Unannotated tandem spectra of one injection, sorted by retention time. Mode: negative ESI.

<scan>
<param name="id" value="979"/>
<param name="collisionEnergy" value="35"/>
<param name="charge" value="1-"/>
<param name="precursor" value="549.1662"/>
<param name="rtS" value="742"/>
<mz_array>503.2167</mz_array>
<intensity_array>1.00</intensity_array>
</scan>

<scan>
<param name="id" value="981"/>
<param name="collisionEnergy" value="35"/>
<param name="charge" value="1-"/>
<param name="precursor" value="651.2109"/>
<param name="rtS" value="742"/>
<mz_array>632.9827 503.3478 471.2992</mz_array>
<intensity_array>0.05 1.00 0.03</intensity_array>
</scan>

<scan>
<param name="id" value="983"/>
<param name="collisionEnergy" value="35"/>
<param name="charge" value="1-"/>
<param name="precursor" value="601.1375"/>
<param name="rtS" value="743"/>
<mz_array>583.2646 503.2341 439.2072 415.1368 323.1855 259.1242 184.9290</mz_array>
<intensity_array>0.26 1.00 0.15 0.02 0.05 0.07 0.02</intensity_array>
</scan>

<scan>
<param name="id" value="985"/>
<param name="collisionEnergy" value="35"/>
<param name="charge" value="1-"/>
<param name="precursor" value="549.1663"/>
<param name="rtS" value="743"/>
<mz_array>503.2452</mz_array>
<intensity_array>1.00</intensity_array>
</scan>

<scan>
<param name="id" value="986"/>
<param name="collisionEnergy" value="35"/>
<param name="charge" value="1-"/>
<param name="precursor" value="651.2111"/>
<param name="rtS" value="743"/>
<mz_array>633.2896 605.1353 503.3076</mz_array>
<intensity_array>0.03 0.05 1.00</intensity_array>
</scan>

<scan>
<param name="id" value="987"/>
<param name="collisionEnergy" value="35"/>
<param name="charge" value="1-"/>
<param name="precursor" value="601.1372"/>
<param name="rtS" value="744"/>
<mz_array>583.3021 503.2032 439.0790 323.1938 258.9307</mz_array>
<intensity_array>0.16 1.00 0.12 0.04 0.03</intensity_array>
</scan>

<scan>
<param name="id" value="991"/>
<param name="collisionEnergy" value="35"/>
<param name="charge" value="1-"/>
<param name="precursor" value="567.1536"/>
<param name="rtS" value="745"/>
<mz_array>503.2886 422.9205 405.0784 325.0159 323.8448</mz_array>
<intensity_array>1.00 0.03 0.07 0.54 0.02</intensity_array>
</scan>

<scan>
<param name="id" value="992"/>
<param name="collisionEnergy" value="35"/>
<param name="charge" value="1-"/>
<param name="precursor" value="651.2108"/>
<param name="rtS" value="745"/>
<mz_array>605.0308 504.3035 503.2122</mz_array>
<intensity_array>0.27 0.03 1.00</intensity_array>
</scan>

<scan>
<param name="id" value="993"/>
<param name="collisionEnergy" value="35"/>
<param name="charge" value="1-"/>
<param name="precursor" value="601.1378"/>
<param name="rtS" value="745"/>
<mz_array>583.2913 503.2517 439.1436 323.1695 258.9626</mz_array>
<intensity_array>0.17 1.00 0.16 0.03 0.06</intensity_array>
</scan>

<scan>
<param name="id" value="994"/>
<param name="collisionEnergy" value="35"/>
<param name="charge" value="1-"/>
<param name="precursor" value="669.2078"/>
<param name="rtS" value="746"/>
<mz_array>503.2818 485.2861</mz_array>
<intensity_array>0.69 1.00</intensity_array>
</scan>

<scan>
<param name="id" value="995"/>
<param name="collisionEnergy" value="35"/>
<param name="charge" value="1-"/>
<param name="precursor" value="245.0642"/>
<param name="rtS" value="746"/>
<mz_array>209.0033 190.9476 173.1166 170.8731 152.9655 118.9579</mz_array>
<intensity_array>0.39 0.02 0.02 0.10 1.00 0.04</intensity_array>
</scan>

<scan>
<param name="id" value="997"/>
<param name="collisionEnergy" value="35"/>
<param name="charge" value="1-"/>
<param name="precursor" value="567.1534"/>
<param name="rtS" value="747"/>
<mz_array>503.2220 423.4601 405.1003 325.0920 222.9999</mz_array>
<intensity_array>1.00 0.03 0.05 0.07 0.03</intensity_array>
</scan>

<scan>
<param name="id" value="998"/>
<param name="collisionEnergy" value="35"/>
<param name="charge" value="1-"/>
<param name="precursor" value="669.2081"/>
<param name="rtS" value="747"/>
<mz_array>623.2871 604.7601 504.5835 503.1992 495.3984 326.1493 325.2812</mz_array>
<intensity_array>0.25 0.09 0.25 1.00 0.33 0.08 0.10</intensity_array>
</scan>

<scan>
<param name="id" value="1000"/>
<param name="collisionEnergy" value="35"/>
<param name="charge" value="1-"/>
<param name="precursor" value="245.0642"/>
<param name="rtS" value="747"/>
<mz_array>209.0004 171.0664 152.9776 118.9816</mz_array>
<intensity_array>0.37 0.12 1.00 0.03</intensity_array>
</scan>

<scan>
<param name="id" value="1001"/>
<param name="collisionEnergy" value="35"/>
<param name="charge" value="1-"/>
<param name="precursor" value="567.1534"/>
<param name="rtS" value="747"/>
<mz_array>504.3129 503.2397 406.0726 404.9904 325.9319</mz_array>
<intensity_array>1.00 0.51 0.04 0.06 0.04</intensity_array>
</scan>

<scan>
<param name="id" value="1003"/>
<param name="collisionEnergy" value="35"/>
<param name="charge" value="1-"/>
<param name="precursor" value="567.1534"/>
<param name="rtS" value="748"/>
<mz_array>503.3060 405.2451 325.1715</mz_array>
<intensity_array>1.00 0.09 0.06</intensity_array>
</scan>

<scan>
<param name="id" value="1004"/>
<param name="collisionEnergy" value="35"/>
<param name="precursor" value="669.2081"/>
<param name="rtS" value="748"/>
<mz_array>651.1922 567.1987 505.8310 503.2187 482.9459 327.2417</mz_array>
<intensity_array>0.39 1.00 0.09 0.80 0.43 0.22</intensity_array>
</scan>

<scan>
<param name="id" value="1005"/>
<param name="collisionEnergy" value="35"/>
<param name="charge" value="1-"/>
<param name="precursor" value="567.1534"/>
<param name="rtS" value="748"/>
<mz_array>504.3035 503.2658 406.2868 404.9716 326.1922</mz_array>
<intensity_array>1.00 0.34 0.09 0.05 0.09</intensity_array>
</scan>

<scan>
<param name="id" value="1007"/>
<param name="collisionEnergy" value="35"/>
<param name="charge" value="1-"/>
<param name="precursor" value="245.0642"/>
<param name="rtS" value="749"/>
<mz_array>209.0901 197.9221 152.8933</mz_array>
<intensity_array>0.45 0.02 1.00</intensity_array>
</scan>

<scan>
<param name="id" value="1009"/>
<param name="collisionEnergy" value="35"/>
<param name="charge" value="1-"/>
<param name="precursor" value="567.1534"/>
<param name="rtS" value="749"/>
<mz_array>504.1828 405.3171</mz_array>
<intensity_array>1.00 0.06</intensity_array>
</scan>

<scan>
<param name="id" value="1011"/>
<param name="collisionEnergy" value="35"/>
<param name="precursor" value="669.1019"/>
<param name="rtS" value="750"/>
<mz_array>605.4677 604.1419 539.2724 503.2062 485.3765 325.3348</mz_array>
<intensity_array>1.00 0.82 0.36 0.57 0.21 0.61</intensity_array>
</scan>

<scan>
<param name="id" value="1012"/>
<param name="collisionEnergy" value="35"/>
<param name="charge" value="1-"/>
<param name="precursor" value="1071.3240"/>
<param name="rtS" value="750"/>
<mz_array>1050.8585</mz_array>
<intensity_array>1.00</intensity_array>
</scan>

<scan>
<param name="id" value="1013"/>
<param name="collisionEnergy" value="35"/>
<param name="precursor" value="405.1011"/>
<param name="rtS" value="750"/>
<mz_array>387.0454 358.1063 340.9245 262.8084 239.2102 224.9411 222.9141 178.8769 165.1119 161.0231</mz_array>
<intensity_array>0.32 0.16 0.23 0.13 1.00 0.18 0.34 0.18 0.94 0.10</intensity_array>
</scan>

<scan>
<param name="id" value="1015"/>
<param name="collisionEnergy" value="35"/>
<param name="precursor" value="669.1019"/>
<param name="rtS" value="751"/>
<mz_array>605.0502 567.0776 519.2928 485.2079 464.0494 371.2720 340.9753 327.1823 262.7505 194.9751</mz_array>
<intensity_array>0.25 1.00 0.26 0.38 0.92 0.50 0.36 0.42 0.73 0.23</intensity_array>
</scan>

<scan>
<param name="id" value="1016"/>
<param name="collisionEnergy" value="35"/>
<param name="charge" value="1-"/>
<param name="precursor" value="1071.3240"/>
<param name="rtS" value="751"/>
<mz_array>840.1509</mz_array>
<intensity_array>1.00</intensity_array>
</scan>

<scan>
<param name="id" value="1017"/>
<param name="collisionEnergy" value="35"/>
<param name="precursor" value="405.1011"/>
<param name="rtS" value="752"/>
<mz_array>386.9489 322.7180 307.2680 271.2450 262.7417 238.9550 179.1423 165.0556</mz_array>
<intensity_array>0.06 0.28 0.14 0.12 0.17 0.35 0.37 1.00</intensity_array>
</scan>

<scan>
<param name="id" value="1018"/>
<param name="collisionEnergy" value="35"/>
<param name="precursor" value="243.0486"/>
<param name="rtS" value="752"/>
<mz_array>181.3855 168.8987</mz_array>
<intensity_array>1.00 0.21</intensity_array>
</scan>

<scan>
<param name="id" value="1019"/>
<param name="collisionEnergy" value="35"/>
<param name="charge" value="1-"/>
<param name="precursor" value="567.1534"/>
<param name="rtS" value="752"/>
<mz_array>505.3194 503.2009 407.2854 405.2036 326.9716 326.1549 325.1336</mz_array>
<intensity_array>1.00 0.08 0.20 0.07 0.11 0.02 0.06</intensity_array>
</scan>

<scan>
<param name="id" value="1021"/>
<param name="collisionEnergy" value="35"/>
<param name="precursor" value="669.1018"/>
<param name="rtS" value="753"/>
<mz_array>567.2901 565.9885 503.7698 485.3117</mz_array>
<intensity_array>0.80 1.00 0.35 0.75</intensity_array>
</scan>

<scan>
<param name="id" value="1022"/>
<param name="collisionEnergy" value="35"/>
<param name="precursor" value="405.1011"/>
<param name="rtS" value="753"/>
<mz_array>387.4680 361.3368 281.0186 262.9971 239.2797 221.0351 213.0094 181.0102 179.0079 165.0611</mz_array>
<intensity_array>0.23 0.23 0.22 0.95 0.74 0.26 0.66 0.21 0.52 1.00</intensity_array>
</scan>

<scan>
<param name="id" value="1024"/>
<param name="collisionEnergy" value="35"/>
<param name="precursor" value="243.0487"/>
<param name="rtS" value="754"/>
<mz_array>225.0871</mz_array>
<intensity_array>1.00</intensity_array>
</scan>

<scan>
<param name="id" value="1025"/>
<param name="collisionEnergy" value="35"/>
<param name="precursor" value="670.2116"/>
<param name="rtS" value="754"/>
<mz_array>462.3810 324.9565</mz_array>
<intensity_array>0.88 1.00</intensity_array>
</scan>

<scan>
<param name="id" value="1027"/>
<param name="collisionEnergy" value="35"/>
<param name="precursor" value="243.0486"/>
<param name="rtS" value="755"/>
<mz_array>215.1830 213.0350 199.9318</mz_array>
<intensity_array>0.20 0.47 1.00</intensity_array>
</scan>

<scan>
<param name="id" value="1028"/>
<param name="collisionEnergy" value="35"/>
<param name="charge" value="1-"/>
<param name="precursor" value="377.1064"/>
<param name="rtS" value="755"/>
<mz_array>359.3847 341.3253 333.3207 329.8272 281.0316 262.9325 194.8344 179.0044 160.9504 119.0029</mz_array>
<intensity_array>0.05 0.60 0.08 0.06 0.08 1.00 0.04 0.29 0.28 0.04</intensity_array>
</scan>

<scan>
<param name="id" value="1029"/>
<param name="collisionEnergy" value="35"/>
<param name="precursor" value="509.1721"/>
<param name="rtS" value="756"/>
<mz_array>491.2868 473.3102 394.8334 165.0178</mz_array>
<intensity_array>0.03 0.03 0.02 1.00</intensity_array>
</scan>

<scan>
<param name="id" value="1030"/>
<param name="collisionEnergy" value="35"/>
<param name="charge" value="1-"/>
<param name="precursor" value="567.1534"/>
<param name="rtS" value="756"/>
<mz_array>505.2978 504.2997 503.3049 423.2499 405.9897 327.1089 324.9875</mz_array>
<intensity_array>1.00 0.27 0.17 0.02 0.02 0.08 0.02</intensity_array>
</scan>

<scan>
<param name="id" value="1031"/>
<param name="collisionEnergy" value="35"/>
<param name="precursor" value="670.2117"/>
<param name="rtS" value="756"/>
<mz_array>623.9243 609.2968 568.1702 549.0113 536.5188 439.9439</mz_array>
<intensity_array>0.79 1.00 0.44 0.94 0.52 0.51</intensity_array>
</scan>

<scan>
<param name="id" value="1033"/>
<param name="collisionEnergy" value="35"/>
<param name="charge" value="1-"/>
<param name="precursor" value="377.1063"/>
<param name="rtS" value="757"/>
<mz_array>341.2294 332.9765 313.1530 310.7075 262.7514 209.0277 178.9903 166.1514 165.0079 160.9074</mz_array>
<intensity_array>0.22 0.33 0.46 0.10 1.00 0.08 0.35 0.10 0.15 0.44</intensity_array>
</scan>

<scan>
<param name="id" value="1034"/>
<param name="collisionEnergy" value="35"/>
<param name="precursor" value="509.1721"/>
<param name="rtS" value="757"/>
<mz_array>166.9147 165.0366</mz_array>
<intensity_array>0.03 1.00</intensity_array>
</scan>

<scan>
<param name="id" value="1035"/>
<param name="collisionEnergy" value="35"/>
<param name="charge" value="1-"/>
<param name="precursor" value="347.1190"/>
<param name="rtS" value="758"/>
<mz_array>329.0766 309.3164 303.1185 283.0659 281.2097 275.0699 256.9737 248.8186 247.2932 245.0485</mz_array>
<intensity_array>0.69 0.15 0.45 0.91 0.09 0.21 0.40 0.05 0.14 1.00</intensity_array>
</scan>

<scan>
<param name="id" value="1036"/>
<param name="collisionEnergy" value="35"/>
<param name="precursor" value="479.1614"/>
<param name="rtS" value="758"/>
<mz_array>343.2612 165.0012 134.9459</mz_array>
<intensity_array>0.03 1.00 0.05</intensity_array>
</scan>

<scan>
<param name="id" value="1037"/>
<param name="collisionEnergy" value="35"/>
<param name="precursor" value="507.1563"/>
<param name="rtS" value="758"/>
<mz_array>165.0695</mz_array>
<intensity_array>1.00</intensity_array>
</scan>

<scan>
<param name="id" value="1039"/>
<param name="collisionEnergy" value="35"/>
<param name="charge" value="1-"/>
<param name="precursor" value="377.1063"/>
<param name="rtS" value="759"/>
<mz_array>359.0280 343.0153 341.0746 332.0974 313.2497 263.2518 165.9027 165.0589 160.9745 112.9056</mz_array>
<intensity_array>0.23 0.20 0.81 0.22 1.00 0.81 0.28 0.20 0.29 0.19</intensity_array>
</scan>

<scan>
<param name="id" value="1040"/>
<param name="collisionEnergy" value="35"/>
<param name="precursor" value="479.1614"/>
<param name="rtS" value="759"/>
<mz_array>343.1548 164.9693 134.9766</mz_array>
<intensity_array>0.05 1.00 0.04</intensity_array>
</scan>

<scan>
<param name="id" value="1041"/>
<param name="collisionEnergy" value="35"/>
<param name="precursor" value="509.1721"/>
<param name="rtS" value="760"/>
<mz_array>164.9663</mz_array>
<intensity_array>1.00</intensity_array>
</scan>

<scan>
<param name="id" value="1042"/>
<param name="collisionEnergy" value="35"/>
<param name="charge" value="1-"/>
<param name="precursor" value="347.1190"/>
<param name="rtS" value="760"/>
<mz_array>329.1262 310.9913 302.9388 283.0081 275.1532 245.1542 221.1171 166.9678 165.0563 149.0534</mz_array>
<intensity_array>0.36 0.16 0.43 1.00 0.46 0.52 0.10 0.09 0.23 0.10</intensity_array>
</scan>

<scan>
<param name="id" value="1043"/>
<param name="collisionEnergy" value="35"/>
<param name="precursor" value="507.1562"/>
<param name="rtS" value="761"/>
<mz_array>435.1300 405.2030 207.1529 165.0599 162.9966</mz_array>
<intensity_array>0.03 0.03 0.04 1.00 0.02</intensity_array>
</scan>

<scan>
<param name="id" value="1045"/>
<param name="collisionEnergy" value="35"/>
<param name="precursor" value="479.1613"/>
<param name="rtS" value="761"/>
<mz_array>343.2159 165.0409 134.9696</mz_array>
<intensity_array>0.05 1.00 0.04</intensity_array>
</scan>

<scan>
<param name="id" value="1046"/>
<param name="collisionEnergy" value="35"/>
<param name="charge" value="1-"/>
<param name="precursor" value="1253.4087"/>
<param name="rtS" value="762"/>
<mz_array>736.9364 718.9928 678.2290 677.2466 634.8132 545.3097 455.0309 383.2072</mz_array>
<intensity_array>0.05 0.06 0.03 1.00 0.04 0.56 0.11 0.02</intensity_array>
</scan>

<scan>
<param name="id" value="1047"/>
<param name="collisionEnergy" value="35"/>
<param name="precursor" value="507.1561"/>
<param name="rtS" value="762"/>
<mz_array>442.9984 416.9294 288.7718 192.8802 190.8779 165.0272 163.1101</mz_array>
<intensity_array>0.02 0.04 0.02 0.02 0.04 1.00 0.02</intensity_array>
</scan>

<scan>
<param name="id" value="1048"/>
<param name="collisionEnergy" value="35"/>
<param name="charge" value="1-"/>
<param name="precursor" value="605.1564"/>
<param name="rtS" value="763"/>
<mz_array>587.3035 543.2782 529.2762 511.2016 471.3228 457.1959 439.2383 429.2173 397.2646 379.1974</mz_array>
<intensity_array>0.50 0.12 0.20 0.08 0.05 0.19 0.10 1.00 0.07 0.05</intensity_array>
</scan>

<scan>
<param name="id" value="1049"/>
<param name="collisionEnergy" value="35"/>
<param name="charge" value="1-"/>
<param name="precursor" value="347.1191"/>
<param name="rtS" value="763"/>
<mz_array>328.8979 310.9855 301.0456 293.1327 283.0042 275.0378 245.1128 242.9851 165.0178 143.0113</mz_array>
<intensity_array>0.28 0.42 0.13 0.27 1.00 0.63 0.69 0.10 0.45 0.14</intensity_array>
</scan>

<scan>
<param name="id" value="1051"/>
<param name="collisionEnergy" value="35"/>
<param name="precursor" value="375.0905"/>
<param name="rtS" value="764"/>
<mz_array>339.2885 329.1197 310.8786 283.3201 277.2235 237.1235 209.0787 193.0119 165.1296 134.9444</mz_array>
<intensity_array>0.17 0.05 0.48 0.23 0.18 0.10 0.12 0.04 1.00 0.06</intensity_array>
</scan>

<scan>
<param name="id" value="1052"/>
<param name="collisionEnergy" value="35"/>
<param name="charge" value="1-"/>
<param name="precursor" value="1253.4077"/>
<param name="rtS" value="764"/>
<mz_array>965.3585 736.8420 719.0369 677.2404 634.8560 545.3311 454.9624 383.3304</mz_array>
<intensity_array>0.03 0.07 0.08 1.00 0.03 0.50 0.10 0.02</intensity_array>
</scan>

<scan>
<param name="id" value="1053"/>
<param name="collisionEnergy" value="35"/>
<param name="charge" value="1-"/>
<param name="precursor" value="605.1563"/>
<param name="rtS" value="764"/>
<mz_array>587.2578 543.2978 529.3002 511.1573 471.3421 457.2939 439.2314 429.2323 397.2787 379.1826</mz_array>
<intensity_array>0.50 0.10 0.22 0.10 0.06 0.17 0.11 1.00 0.05 0.04</intensity_array>
</scan>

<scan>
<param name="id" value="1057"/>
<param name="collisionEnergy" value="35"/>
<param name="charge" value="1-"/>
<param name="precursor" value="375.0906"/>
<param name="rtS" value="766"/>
<mz_array>311.1528 292.7698 285.1877 273.0610 269.0497 236.9351 206.9781 194.9851 164.9888 134.8539</mz_array>
<intensity_array>0.52 0.13 0.14 0.14 0.18 0.31 0.30 0.28 1.00 0.24</intensity_array>
</scan>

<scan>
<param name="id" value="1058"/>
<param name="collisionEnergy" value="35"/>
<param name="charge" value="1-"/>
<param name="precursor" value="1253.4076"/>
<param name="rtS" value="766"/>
<mz_array>1025.2036 965.2601 736.9538 719.0963 677.2365 545.2513 454.9433 383.3147</mz_array>
<intensity_array>0.02 0.02 0.06 0.08 1.00 0.57 0.10 0.03</intensity_array>
</scan>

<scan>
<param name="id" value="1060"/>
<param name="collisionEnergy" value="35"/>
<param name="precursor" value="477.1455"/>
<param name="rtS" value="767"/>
<mz_array>457.1992 165.0202 134.9245</mz_array>
<intensity_array>0.02 1.00 0.51</intensity_array>
</scan>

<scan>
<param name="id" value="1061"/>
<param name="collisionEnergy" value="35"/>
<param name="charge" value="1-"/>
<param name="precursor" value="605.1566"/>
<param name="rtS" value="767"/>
<mz_array>587.2214 543.2265 529.3278 511.2892 471.1921 457.3067 439.2512 429.2156 397.2104 379.2393</mz_array>
<intensity_array>0.52 0.12 0.19 0.08 0.07 0.19 0.11 1.00 0.04 0.06</intensity_array>
</scan>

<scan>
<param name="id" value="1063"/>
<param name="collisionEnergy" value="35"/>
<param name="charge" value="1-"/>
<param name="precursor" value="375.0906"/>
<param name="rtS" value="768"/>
<mz_array>339.1263 321.0815 311.0046 293.0939 277.3127 251.2281 236.7713 165.0784 159.1865 149.1011</mz_array>
<intensity_array>0.18 0.33 0.37 0.08 1.00 0.32 0.20 0.62 0.16 0.26</intensity_array>
</scan>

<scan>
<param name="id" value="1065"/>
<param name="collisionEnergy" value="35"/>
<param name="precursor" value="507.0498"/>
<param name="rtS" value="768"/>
<mz_array>165.0655</mz_array>
<intensity_array>1.00</intensity_array>
</scan>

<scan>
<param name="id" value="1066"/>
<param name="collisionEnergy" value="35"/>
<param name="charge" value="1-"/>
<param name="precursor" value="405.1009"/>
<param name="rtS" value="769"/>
<mz_array>387.9690 342.0654</mz_array>
<intensity_array>1.00 0.27</intensity_array>
</scan>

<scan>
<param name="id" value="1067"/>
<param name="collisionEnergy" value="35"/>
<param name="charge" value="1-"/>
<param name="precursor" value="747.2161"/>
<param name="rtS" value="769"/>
<mz_array>703.5109 702.8016 657.3826 649.7067 645.2354 529.3385 421.1102 405.4356 402.6761 243.1234</mz_array>
<intensity_array>0.21 0.12 0.08 0.14 1.00 0.26 0.14 0.25 0.14 0.22</intensity_array>
</scan>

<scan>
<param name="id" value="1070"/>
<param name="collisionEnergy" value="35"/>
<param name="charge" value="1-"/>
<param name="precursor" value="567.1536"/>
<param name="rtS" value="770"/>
<mz_array>503.2941 405.7744 405.1429 325.1502 224.9668</mz_array>
<intensity_array>1.00 0.03 0.10 0.46 0.03</intensity_array>
</scan>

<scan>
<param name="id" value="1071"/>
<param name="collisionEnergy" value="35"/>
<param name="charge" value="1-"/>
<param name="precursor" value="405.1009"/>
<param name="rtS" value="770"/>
<mz_array>298.1522 243.8830</mz_array>
<intensity_array>0.77 1.00</intensity_array>
</scan>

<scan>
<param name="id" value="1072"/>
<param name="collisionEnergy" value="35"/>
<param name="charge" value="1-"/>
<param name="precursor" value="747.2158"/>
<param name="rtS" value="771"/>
<mz_array>703.4831 688.6106 686.4974 650.4492 643.3182 555.9064 439.0309 406.2721 405.3439 228.1057</mz_array>
<intensity_array>0.25 0.52 0.28 0.32 0.14 0.25 0.40 1.00 0.69 0.14</intensity_array>
</scan>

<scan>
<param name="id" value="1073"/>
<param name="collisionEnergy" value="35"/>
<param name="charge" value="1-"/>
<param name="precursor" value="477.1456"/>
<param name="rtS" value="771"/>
<mz_array>134.9839</mz_array>
<intensity_array>1.00</intensity_array>
</scan>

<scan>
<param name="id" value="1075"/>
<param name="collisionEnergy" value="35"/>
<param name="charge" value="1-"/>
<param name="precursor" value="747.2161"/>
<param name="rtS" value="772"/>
<mz_array>703.2372 625.5464 601.4158 495.2510</mz_array>
<intensity_array>1.00 0.29 0.40 0.23</intensity_array>
</scan>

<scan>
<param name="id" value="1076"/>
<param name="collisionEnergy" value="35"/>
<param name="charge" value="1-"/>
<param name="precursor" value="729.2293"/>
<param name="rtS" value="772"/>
<mz_array>447.1343 443.0193 385.3735</mz_array>
<intensity_array>0.20 1.00 0.39</intensity_array>
</scan>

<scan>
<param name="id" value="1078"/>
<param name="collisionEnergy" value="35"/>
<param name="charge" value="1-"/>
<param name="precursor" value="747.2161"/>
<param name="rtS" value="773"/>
<mz_array>406.3427</mz_array>
<intensity_array>1.00</intensity_array>
</scan>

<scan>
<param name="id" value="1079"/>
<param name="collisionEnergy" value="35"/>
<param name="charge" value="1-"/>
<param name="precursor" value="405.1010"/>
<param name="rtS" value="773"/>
<mz_array>342.4501 243.9850</mz_array>
<intensity_array>1.00 0.79</intensity_array>
</scan>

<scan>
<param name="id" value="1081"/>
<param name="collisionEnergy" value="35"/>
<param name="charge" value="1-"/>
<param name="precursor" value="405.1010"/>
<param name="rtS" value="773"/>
<mz_array>341.1349 243.3283</mz_array>
<intensity_array>1.00 0.31</intensity_array>
</scan>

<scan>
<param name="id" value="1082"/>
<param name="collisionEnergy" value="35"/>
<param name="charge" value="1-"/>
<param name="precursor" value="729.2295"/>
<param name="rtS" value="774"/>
<mz_array>665.0361 604.7753 587.4210 545.3938 425.1171 383.0285</mz_array>
<intensity_array>0.21 0.73 0.75 1.00 0.68 0.25</intensity_array>
</scan>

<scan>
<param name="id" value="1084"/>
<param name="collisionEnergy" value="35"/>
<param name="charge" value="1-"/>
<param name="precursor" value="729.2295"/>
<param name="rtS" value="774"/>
<mz_array>684.0755 666.0800 665.4108 587.7723 545.4400 443.3594 383.0088 225.0020</mz_array>
<intensity_array>0.30 0.62 0.28 0.98 0.80 1.00 0.40 0.30</intensity_array>
</scan>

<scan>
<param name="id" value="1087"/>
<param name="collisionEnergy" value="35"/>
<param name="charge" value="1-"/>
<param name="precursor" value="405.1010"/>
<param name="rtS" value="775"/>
<mz_array>341.2007 243.0843</mz_array>
<intensity_array>1.00 0.74</intensity_array>
</scan>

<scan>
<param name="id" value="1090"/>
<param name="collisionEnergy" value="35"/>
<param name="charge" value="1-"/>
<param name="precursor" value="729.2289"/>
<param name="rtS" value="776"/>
<mz_array>695.0311 665.5608 604.9155 568.0007 443.3307 424.7554 355.1553 341.1004</mz_array>
<intensity_array>0.20 0.53 0.31 0.44 0.40 0.28 0.79 1.00</intensity_array>
</scan>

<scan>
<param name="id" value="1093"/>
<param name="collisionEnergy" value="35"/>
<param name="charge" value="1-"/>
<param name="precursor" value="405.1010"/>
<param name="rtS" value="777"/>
<mz_array>341.2501 243.0201</mz_array>
<intensity_array>0.83 1.00</intensity_array>
</scan>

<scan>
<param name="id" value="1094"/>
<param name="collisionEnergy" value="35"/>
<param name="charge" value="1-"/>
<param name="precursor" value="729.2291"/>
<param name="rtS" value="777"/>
<mz_array>683.5320 682.7219 681.7188 387.2274 386.1726</mz_array>
<intensity_array>0.67 1.00 0.18 0.19 0.21</intensity_array>
</scan>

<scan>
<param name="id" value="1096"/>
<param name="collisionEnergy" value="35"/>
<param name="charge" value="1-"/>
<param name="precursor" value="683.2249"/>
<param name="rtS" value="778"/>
<mz_array>341.1094</mz_array>
<intensity_array>1.00</intensity_array>
</scan>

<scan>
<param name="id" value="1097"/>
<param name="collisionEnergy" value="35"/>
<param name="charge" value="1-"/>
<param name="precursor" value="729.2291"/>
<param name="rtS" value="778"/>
<mz_array>712.1689 666.2726</mz_array>
<intensity_array>1.00 0.10</intensity_array>
</scan>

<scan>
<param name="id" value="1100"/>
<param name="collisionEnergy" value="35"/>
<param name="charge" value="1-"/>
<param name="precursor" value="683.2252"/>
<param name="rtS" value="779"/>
<mz_array>341.2014</mz_array>
<intensity_array>1.00</intensity_array>
</scan>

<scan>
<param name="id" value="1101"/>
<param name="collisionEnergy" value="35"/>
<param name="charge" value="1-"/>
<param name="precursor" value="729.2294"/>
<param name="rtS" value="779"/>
<mz_array>712.0494 500.1791</mz_array>
<intensity_array>1.00 0.05</intensity_array>
</scan>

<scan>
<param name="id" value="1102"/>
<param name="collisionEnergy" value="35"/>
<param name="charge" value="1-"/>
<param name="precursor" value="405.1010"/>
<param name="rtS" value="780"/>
<mz_array>343.2076 341.3343 245.2157</mz_array>
<intensity_array>1.00 0.31 0.33</intensity_array>
</scan>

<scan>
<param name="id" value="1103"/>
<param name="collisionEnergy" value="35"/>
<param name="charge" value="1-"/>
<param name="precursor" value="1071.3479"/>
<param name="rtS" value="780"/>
<mz_array>1051.6511 840.3932</mz_array>
<intensity_array>0.33 1.00</intensity_array>
</scan>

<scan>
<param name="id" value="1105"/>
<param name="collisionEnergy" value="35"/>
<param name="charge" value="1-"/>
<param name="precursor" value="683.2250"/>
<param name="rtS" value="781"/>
<mz_array>341.1594</mz_array>
<intensity_array>1.00</intensity_array>
</scan>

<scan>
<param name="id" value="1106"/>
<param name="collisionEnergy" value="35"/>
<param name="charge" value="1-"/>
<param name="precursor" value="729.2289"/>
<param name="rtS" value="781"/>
<mz_array>712.0856 608.2877 588.3439</mz_array>
<intensity_array>1.00 0.04 0.04</intensity_array>
</scan>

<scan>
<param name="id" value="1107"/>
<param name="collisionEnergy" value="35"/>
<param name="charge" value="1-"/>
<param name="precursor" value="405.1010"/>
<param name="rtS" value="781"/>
<mz_array>389.9574 244.9327 143.0118</mz_array>
<intensity_array>1.00 0.46 0.25</intensity_array>
</scan>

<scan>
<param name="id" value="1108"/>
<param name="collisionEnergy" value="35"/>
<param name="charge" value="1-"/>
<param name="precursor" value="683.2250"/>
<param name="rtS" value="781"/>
<mz_array>342.2097 341.1502</mz_array>
<intensity_array>0.86 1.00</intensity_array>
</scan>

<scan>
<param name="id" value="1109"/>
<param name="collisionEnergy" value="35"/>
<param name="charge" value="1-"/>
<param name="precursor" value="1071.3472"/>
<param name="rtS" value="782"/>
<mz_array>1052.1198 585.4086</mz_array>
<intensity_array>1.00 0.21</intensity_array>
</scan>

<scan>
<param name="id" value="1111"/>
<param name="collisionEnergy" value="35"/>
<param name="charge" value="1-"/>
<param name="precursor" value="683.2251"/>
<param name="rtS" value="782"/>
<mz_array>342.1608 341.1475</mz_array>
<intensity_array>0.81 1.00</intensity_array>
</scan>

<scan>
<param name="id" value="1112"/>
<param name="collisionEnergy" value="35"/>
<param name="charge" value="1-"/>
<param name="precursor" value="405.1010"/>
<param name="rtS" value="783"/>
<mz_array>343.0328 242.9275</mz_array>
<intensity_array>0.97 1.00</intensity_array>
</scan>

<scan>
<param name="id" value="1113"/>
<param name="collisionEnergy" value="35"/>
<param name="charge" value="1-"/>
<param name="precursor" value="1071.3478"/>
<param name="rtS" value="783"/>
<mz_array>669.2004</mz_array>
<intensity_array>1.00</intensity_array>
</scan>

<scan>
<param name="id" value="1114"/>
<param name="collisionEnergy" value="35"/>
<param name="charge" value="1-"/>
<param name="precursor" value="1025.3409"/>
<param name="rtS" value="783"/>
<mz_array>993.0449 791.9906</mz_array>
<intensity_array>1.00 0.76</intensity_array>
</scan>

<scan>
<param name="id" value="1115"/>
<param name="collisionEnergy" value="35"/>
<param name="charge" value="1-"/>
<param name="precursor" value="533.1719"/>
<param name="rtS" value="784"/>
<mz_array>251.2802 191.0251</mz_array>
<intensity_array>0.03 1.00</intensity_array>
</scan>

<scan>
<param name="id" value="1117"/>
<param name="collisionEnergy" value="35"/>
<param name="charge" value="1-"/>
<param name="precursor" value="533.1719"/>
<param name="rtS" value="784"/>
<mz_array>191.0621</mz_array>
<intensity_array>1.00</intensity_array>
</scan>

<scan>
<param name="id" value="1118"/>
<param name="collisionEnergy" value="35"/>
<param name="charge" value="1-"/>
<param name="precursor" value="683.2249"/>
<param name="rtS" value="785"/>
<mz_array>342.1679 341.0991</mz_array>
<intensity_array>1.00 0.92</intensity_array>
</scan>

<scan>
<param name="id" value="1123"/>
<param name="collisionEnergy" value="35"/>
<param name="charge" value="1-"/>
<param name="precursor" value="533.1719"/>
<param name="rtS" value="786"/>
<mz_array>191.0800</mz_array>
<intensity_array>1.00</intensity_array>
</scan>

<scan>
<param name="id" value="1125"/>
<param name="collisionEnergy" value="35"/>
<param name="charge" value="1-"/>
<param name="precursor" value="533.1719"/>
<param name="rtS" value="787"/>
<mz_array>422.1765 407.3060 192.0712 191.0595</mz_array>
<intensity_array>0.12 0.12 0.47 1.00</intensity_array>
</scan>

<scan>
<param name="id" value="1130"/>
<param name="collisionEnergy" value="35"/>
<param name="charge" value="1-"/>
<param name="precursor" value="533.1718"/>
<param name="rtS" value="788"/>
<mz_array>192.0795 191.0593</mz_array>
<intensity_array>0.71 1.00</intensity_array>
</scan>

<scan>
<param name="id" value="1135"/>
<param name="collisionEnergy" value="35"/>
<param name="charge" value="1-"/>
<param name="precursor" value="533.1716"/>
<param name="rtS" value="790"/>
<mz_array>192.0951 191.0823</mz_array>
<intensity_array>0.76 1.00</intensity_array>
</scan>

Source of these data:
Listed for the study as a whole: Petroselinum crispum, blank sample
Instrument: LTQ-FT (Thermo Fisher Scientific)
Run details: tissue: shoot; cultivar: Paramount; organism: Petroselinum crispum; treatment: cultivation shelf grown, 15N labeled
Project: LC-MS analysis of parsley
Repository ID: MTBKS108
